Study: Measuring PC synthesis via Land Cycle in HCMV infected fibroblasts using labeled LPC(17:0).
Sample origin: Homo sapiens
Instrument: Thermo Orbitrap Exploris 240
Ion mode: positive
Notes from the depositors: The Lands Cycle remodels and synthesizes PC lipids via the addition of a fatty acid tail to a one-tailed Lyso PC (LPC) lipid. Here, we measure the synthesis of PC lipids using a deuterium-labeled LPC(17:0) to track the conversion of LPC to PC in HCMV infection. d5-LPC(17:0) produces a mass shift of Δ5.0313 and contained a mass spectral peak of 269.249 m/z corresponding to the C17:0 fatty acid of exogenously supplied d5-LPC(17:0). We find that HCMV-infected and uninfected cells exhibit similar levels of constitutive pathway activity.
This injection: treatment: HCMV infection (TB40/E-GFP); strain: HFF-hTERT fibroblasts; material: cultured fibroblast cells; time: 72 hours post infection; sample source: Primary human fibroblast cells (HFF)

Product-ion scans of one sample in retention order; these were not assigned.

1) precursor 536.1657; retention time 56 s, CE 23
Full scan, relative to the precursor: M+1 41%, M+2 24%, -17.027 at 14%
<pre>
70.953 = 43.1
86.963 = 42.2
94.882 = 32.3
112.091 = 31.0
138.158 = 30.7
281.052 = 36.0
299.061 = 100.0
383.971 = 33.5
415.037 = 89.9
471.356 = 35.4
483.831 = 38.5
503.106 = 50.7
</pre>

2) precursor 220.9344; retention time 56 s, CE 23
<pre>
90.977 = 100.0
103.971 = 30.5
202.089 = 53.2
</pre>

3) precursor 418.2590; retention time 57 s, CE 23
<pre>
54.239 = 74.0
54.273 = 78.1
67.546 = 85.1
77.437 = 83.2
77.583 = 100.0
78.002 = 81.8
86.191 = 93.0
89.141 = 90.6
91.831 = 83.5
116.770 = 85.0
129.713 = 80.6
155.058 = 90.7
157.630 = 85.5
174.652 = 81.7
355.946 = 78.7
</pre>

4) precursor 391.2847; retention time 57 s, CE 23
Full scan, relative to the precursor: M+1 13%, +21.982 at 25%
<pre>
75.098 = 100.0
88.978 = 94.0
216.198 = 99.6
224.969 = 82.1
257.881 = 86.9
</pre>

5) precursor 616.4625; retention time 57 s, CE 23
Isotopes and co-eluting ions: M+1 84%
<pre>
82.886 = 100.0
216.199 = 99.4
328.798 = 97.6
397.776 = 89.3
</pre>

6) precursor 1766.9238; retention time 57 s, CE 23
<pre>
223.106 = 89.6
259.001 = 100.0
269.633 = 83.2
270.373 = 87.3
376.209 = 87.9
461.075 = 92.1
514.875 = 74.3
1355.906 = 92.3
1529.951 = 96.4
</pre>

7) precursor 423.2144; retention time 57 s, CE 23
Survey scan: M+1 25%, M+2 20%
<pre>
88.978 = 10.9
116.890 = 7.9
136.018 = 6.7
238.063 = 8.1
343.154 = 7.3
373.777 = 7.8
423.214 = 100.0
</pre>

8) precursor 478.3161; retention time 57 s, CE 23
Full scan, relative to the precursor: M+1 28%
<pre>
51.034 = 77.1
58.090 = 77.7
88.978 = 100.0
166.012 = 79.9
416.982 = 79.5
</pre>

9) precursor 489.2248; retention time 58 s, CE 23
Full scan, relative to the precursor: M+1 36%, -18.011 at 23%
<pre>
164.111 = 8.9
212.119 = 6.8
250.978 = 8.4
252.891 = 8.9
489.225 = 100.0
</pre>

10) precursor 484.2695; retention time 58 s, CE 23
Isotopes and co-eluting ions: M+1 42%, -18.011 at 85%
<pre>
79.013 = 38.6
96.026 = 41.1
337.919 = 40.6
402.082 = 35.9
484.276 = 100.0
</pre>

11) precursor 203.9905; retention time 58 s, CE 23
<pre>
88.978 = 14.6
93.127 = 10.7
99.067 = 11.7
115.014 = 12.3
203.991 = 100.0
</pre>

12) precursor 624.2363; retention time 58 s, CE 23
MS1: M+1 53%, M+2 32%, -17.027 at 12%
<pre>
116.916 = 63.0
122.074 = 71.5
125.938 = 61.8
130.851 = 68.3
202.066 = 100.0
220.762 = 63.2
320.732 = 68.8
451.348 = 66.2
515.767 = 60.3
536.791 = 64.1
</pre>

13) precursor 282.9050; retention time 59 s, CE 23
<pre>
51.896 = 52.7
70.060 = 58.4
133.832 = 56.7
202.089 = 100.0
222.118 = 49.2
276.953 = 57.3
</pre>

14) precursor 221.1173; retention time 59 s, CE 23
<pre>
78.889 = 6.1
90.977 = 22.3
95.062 = 5.4
134.879 = 5.4
221.117 = 100.0
</pre>

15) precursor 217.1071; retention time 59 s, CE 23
<pre>
155.070 = 39.3
213.773 = 18.6
217.108 = 100.0
</pre>

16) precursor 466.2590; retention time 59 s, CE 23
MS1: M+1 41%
<pre>
102.019 = 71.5
103.857 = 80.5
130.933 = 71.3
185.141 = 76.5
358.244 = 72.8
370.717 = 100.0
</pre>

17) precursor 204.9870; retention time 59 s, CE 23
<pre>
60.029 = 9.1
88.978 = 12.4
97.002 = 9.0
163.056 = 9.3
202.066 = 13.3
204.987 = 100.0
</pre>

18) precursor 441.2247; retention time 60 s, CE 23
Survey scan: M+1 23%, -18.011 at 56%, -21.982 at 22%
<pre>
202.089 = 7.1
204.118 = 3.7
409.129 = 4.6
441.225 = 100.0
</pre>

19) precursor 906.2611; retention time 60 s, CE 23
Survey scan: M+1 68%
<pre>
116.099 = 55.9
131.091 = 47.5
202.089 = 100.0
203.252 = 46.2
245.025 = 51.3
358.865 = 57.3
360.029 = 49.1
429.088 = 58.8
565.724 = 62.4
</pre>

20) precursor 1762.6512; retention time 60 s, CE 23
<pre>
299.020 = 87.7
318.571 = 99.3
326.711 = 90.0
624.343 = 99.2
1427.770 = 100.0
</pre>

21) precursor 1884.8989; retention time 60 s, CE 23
<pre>
168.756 = 98.7
198.188 = 89.4
231.902 = 94.3
399.290 = 83.9
773.839 = 95.8
1532.865 = 100.0
</pre>

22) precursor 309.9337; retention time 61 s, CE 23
<pre>
52.776 = 49.2
74.707 = 44.1
88.143 = 42.3
88.850 = 51.5
100.664 = 42.1
202.066 = 100.0
209.079 = 44.8
</pre>

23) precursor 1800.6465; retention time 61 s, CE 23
<pre>
170.700 = 80.1
179.241 = 77.4
194.742 = 80.2
200.614 = 80.9
214.541 = 85.7
473.898 = 92.3
629.620 = 100.0
682.214 = 96.9
1158.554 = 88.8
</pre>

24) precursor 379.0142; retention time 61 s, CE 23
<pre>
50.088 = 100.0
60.888 = 81.9
63.763 = 89.5
68.175 = 80.6
75.597 = 80.7
81.589 = 91.8
105.347 = 85.0
124.418 = 86.0
133.433 = 89.6
168.669 = 81.0
172.625 = 82.7
247.549 = 96.3
288.729 = 87.6
332.712 = 90.5
</pre>

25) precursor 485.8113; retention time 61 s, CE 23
<pre>
55.422 = 93.6
56.232 = 93.8
60.556 = 85.0
78.691 = 89.7
104.620 = 92.8
111.527 = 90.8
117.287 = 98.7
118.661 = 93.2
168.959 = 90.5
369.844 = 100.0
</pre>

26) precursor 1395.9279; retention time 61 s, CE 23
<pre>
171.200 = 57.7
202.089 = 100.0
224.167 = 60.0
301.887 = 70.9
344.979 = 58.5
711.589 = 65.2
1053.698 = 67.1
</pre>

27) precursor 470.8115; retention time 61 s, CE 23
<pre>
118.878 = 99.5
120.879 = 97.9
262.961 = 100.0
</pre>

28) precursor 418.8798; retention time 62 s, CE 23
<pre>
54.326 = 85.8
64.919 = 88.2
67.184 = 87.5
80.781 = 78.0
102.173 = 89.3
132.869 = 91.6
184.058 = 100.0
</pre>

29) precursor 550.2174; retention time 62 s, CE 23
<pre>
60.281 = 100.0
72.548 = 93.5
76.483 = 82.0
78.184 = 86.4
85.309 = 89.0
110.253 = 94.7
145.736 = 76.5
147.481 = 96.6
196.027 = 79.0
241.317 = 84.5
333.290 = 85.1
</pre>

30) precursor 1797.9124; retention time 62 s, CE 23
<pre>
154.231 = 67.6
202.089 = 100.0
213.114 = 52.3
545.073 = 50.5
716.398 = 54.9
741.368 = 53.4
1092.470 = 57.2
1766.665 = 63.2
</pre>

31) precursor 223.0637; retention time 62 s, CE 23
<pre>
56.043 = 10.2
56.959 = 12.1
103.075 = 10.5
121.952 = 10.3
140.119 = 10.1
203.131 = 10.9
223.064 = 100.0
</pre>

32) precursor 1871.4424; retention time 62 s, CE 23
<pre>
754.023 = 82.3
1066.265 = 100.0
</pre>

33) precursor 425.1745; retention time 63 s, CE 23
<pre>
70.918 = 32.5
135.940 = 33.7
258.797 = 31.7
290.750 = 32.9
303.801 = 32.8
425.175 = 100.0
</pre>

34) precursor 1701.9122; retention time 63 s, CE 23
<pre>
218.035 = 67.2
242.759 = 67.8
259.292 = 64.7
279.673 = 72.6
443.988 = 74.3
494.125 = 69.0
502.850 = 81.0
621.149 = 100.0
741.248 = 73.9
780.424 = 73.0
</pre>

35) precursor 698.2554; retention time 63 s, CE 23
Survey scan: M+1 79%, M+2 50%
<pre>
124.869 = 40.5
143.152 = 39.6
180.950 = 48.4
239.095 = 100.0
255.715 = 39.8
295.103 = 93.3
299.061 = 58.2
369.122 = 98.1
583.991 = 50.0
</pre>

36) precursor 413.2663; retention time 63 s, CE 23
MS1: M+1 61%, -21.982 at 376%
<pre>
77.938 = 15.4
212.825 = 14.8
265.924 = 14.7
310.000 = 18.1
413.266 = 100.0
</pre>

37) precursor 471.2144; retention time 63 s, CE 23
<pre>
60.920 = 18.8
91.078 = 21.4
132.989 = 22.3
136.858 = 20.7
169.801 = 19.5
241.793 = 22.2
283.298 = 23.1
471.213 = 100.0
</pre>

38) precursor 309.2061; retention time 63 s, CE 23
<pre>
52.893 = 100.0
81.017 = 99.4
88.978 = 98.5
92.962 = 95.5
138.041 = 84.4
153.139 = 91.3
180.798 = 94.6
228.920 = 93.6
</pre>

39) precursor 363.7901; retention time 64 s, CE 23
<pre>
64.075 = 92.4
79.007 = 85.6
133.988 = 100.0
175.068 = 81.8
</pre>

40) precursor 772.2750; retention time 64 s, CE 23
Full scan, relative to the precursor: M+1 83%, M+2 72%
<pre>
80.948 = 84.9
127.924 = 100.0
257.311 = 77.0
306.998 = 80.2
507.574 = 75.1
</pre>

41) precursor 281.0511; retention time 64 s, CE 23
<pre>
135.911 = 50.5
169.815 = 53.0
252.234 = 58.3
281.052 = 100.0
</pre>

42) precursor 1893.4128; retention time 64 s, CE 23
<pre>
205.526 = 100.0
210.780 = 84.6
262.462 = 74.9
394.315 = 80.1
804.819 = 82.0
956.435 = 95.7
1526.575 = 90.6
</pre>

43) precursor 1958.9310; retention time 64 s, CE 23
<pre>
186.551 = 49.1
202.089 = 100.0
478.440 = 53.7
925.518 = 57.6
1940.987 = 56.1
</pre>

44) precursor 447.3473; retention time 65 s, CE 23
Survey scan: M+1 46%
<pre>
69.935 = 42.7
166.941 = 48.2
201.194 = 46.6
202.089 = 100.0
251.025 = 56.3
</pre>

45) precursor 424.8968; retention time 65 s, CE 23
<pre>
50.930 = 92.4
164.993 = 100.0
205.201 = 98.0
290.283 = 95.9
308.331 = 93.8
</pre>

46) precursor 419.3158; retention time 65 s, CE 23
<pre>
58.044 = 78.8
71.876 = 100.0
94.133 = 98.5
113.042 = 71.7
137.834 = 85.6
151.028 = 81.2
215.771 = 75.0
233.989 = 79.1
256.941 = 71.2
260.322 = 74.8
280.208 = 78.2
290.770 = 67.0
</pre>

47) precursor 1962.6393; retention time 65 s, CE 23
<pre>
150.534 = 20.2
169.174 = 21.8
173.929 = 21.4
203.085 = 100.0
299.680 = 19.9
447.625 = 20.9
606.733 = 22.4
1057.935 = 28.8
</pre>

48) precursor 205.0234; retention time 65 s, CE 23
<pre>
53.045 = 11.9
76.064 = 11.0
88.978 = 12.7
205.023 = 100.0
</pre>

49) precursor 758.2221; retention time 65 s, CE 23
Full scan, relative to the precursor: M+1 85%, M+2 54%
<pre>
149.045 = 7.7
167.056 = 8.5
202.089 = 8.3
221.085 = 10.5
225.043 = 7.3
239.095 = 16.8
281.051 = 24.7
295.103 = 10.2
299.062 = 100.0
299.082 = 6.9
341.019 = 7.3
352.784 = 4.2
355.071 = 34.3
359.029 = 36.4
415.036 = 35.0
429.089 = 58.9
445.715 = 4.4
503.108 = 53.9
</pre>

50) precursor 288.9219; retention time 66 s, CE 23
<pre>
90.977 = 78.4
102.036 = 22.5
147.979 = 21.0
174.897 = 20.5
201.033 = 19.0
202.015 = 20.3
202.066 = 38.2
202.089 = 40.6
220.934 = 100.0
</pre>

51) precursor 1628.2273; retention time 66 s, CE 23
<pre>
202.089 = 100.0
218.991 = 49.5
219.547 = 51.1
321.758 = 61.5
325.336 = 47.4
355.846 = 49.1
498.320 = 63.1
503.922 = 54.1
559.694 = 58.7
717.217 = 56.6
842.557 = 53.9
1463.315 = 66.7
</pre>

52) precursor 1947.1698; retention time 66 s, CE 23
<pre>
184.264 = 85.0
325.596 = 85.8
339.040 = 80.4
343.564 = 89.7
386.988 = 76.5
613.647 = 80.0
629.510 = 76.6
818.308 = 92.5
884.360 = 94.2
1074.794 = 96.5
1226.693 = 81.9
1368.947 = 88.6
1402.405 = 96.0
1430.469 = 81.6
1602.235 = 100.0
1654.009 = 99.9
</pre>

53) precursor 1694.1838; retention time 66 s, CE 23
<pre>
196.638 = 76.8
275.585 = 87.5
609.438 = 82.9
781.093 = 91.9
1030.132 = 100.0
</pre>

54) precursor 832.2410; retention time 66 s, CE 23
<pre>
107.967 = 13.6
148.964 = 10.4
176.086 = 9.4
176.913 = 8.1
221.084 = 15.2
225.042 = 11.6
239.095 = 15.6
242.224 = 8.8
281.053 = 15.5
299.062 = 31.2
329.360 = 10.1
355.070 = 100.0
361.774 = 10.4
373.081 = 12.9
383.740 = 9.3
415.038 = 13.7
429.089 = 19.4
503.107 = 17.1
</pre>

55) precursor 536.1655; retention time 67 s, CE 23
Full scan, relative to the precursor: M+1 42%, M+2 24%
<pre>
105.109 = 14.0
197.784 = 17.4
281.050 = 32.0
289.137 = 15.8
290.232 = 14.1
299.062 = 100.0
360.964 = 17.0
369.929 = 15.7
395.080 = 14.0
415.037 = 30.9
476.371 = 16.2
</pre>

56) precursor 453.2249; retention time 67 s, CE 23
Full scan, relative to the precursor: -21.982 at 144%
<pre>
65.959 = 19.9
92.047 = 20.4
114.939 = 22.2
202.066 = 46.2
380.994 = 22.6
419.786 = 21.2
453.225 = 100.0
</pre>

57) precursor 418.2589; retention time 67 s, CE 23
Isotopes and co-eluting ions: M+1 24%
<pre>
90.020 = 100.0
121.984 = 88.1
135.120 = 85.3
217.059 = 87.4
</pre>

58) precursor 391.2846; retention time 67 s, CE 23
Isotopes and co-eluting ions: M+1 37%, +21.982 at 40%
<pre>
66.046 = 99.5
212.893 = 96.5
229.967 = 100.0
256.207 = 89.6
</pre>

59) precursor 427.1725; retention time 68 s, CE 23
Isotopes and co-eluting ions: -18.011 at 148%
<pre>
67.880 = 16.4
90.009 = 14.4
202.830 = 14.6
373.701 = 16.1
427.172 = 100.0
</pre>

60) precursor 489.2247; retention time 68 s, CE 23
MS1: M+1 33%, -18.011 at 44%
<pre>
54.585 = 6.7
57.584 = 7.0
67.114 = 6.0
95.383 = 7.2
96.201 = 9.7
96.599 = 7.1
111.378 = 6.7
124.243 = 6.1
147.355 = 7.1
188.614 = 8.0
220.916 = 6.6
489.226 = 100.0
</pre>
